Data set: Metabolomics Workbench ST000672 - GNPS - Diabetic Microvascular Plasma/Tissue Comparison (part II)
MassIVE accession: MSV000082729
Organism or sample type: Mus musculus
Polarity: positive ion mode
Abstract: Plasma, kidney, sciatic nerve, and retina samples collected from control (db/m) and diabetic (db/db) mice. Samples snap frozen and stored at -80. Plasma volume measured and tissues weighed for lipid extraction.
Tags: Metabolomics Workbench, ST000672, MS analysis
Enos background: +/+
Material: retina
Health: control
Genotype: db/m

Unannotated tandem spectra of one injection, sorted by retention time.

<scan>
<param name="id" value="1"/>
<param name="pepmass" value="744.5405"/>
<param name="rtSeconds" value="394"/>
<masses>184.0732 264.2660 546.5215 564.5343 601.5173 602.5172 603.5253 629.5421 694.5102 726.5851 731.5952 732.5776 734.5593 735.5688 744.5500</masses>
<heights>12 5 10 14 9 14 70 3 2 36 3 2 7 6 100</heights>
</scan>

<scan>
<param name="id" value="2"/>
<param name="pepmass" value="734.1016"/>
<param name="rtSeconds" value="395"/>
<masses>124.9999 184.0732 185.0755 732.2236</masses>
<heights>4 100 8 5</heights>
</scan>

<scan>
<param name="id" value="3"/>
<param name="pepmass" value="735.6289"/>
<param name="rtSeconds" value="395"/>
<masses>86.0975 125.0000 184.0730 185.0754 497.3426 606.5521 733.2263</masses>
<heights>3 9 100 44 3 3 12</heights>
</scan>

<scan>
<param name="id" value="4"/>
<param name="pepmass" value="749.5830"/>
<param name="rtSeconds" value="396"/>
<masses>266.2843 267.2881 279.2688 280.2714 364.2613 365.2649 385.2736 386.2771 508.2822 509.2849 607.5063 608.5113 731.5190 747.1350</masses>
<heights>5 4 5 4 55 44 81 100 6 9 5 51 9 4</heights>
</scan>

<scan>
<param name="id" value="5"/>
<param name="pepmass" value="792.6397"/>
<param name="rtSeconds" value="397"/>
<masses>184.0733 651.5335 734.5684</masses>
<heights>33 100 56</heights>
</scan>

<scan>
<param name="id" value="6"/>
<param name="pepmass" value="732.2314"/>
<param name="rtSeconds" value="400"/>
<masses>184.0738 185.0762</masses>
<heights>100 11</heights>
</scan>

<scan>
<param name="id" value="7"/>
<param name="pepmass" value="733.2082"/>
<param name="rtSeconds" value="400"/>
<masses>184.0730 185.0763 186.0789 715.5989</masses>
<heights>100 19 4 4</heights>
</scan>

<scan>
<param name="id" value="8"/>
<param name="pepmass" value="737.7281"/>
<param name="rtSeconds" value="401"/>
<masses>125.0003 184.0732 185.0763 186.0779 187.0803 735.2197</masses>
<heights>4 100 52 43 7 7</heights>
</scan>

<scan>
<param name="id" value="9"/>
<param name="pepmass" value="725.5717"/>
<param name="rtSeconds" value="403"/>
<masses>203.1797 266.2843 267.2863 269.2272 270.2306 279.2685 280.2722 361.2746 362.2781 364.2617 365.2651 484.2833 485.2852 583.5093 584.5121 707.5179 723.2188</masses>
<heights>5 6 5 4 3 5 4 82 100 65 51 6 10 5 60 10 4</heights>
</scan>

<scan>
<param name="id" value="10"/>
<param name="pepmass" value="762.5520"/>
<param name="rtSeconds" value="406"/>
<masses>125.0003 184.0733 185.0760 186.0777 760.1569</masses>
<heights>6 100 53 28 12</heights>
</scan>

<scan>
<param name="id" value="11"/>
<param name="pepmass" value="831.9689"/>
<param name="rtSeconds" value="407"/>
<masses>125.0058 184.0750 185.0750 355.0711 649.5125 651.5345 810.5812 810.6089 811.5598 811.6066 812.5966 812.6216</masses>
<heights>5 70 5 5 6 100 57 49 15 89 7 33</heights>
</scan>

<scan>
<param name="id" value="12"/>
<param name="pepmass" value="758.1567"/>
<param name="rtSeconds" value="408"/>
<masses>184.0732 734.5643</masses>
<heights>100 5</heights>
</scan>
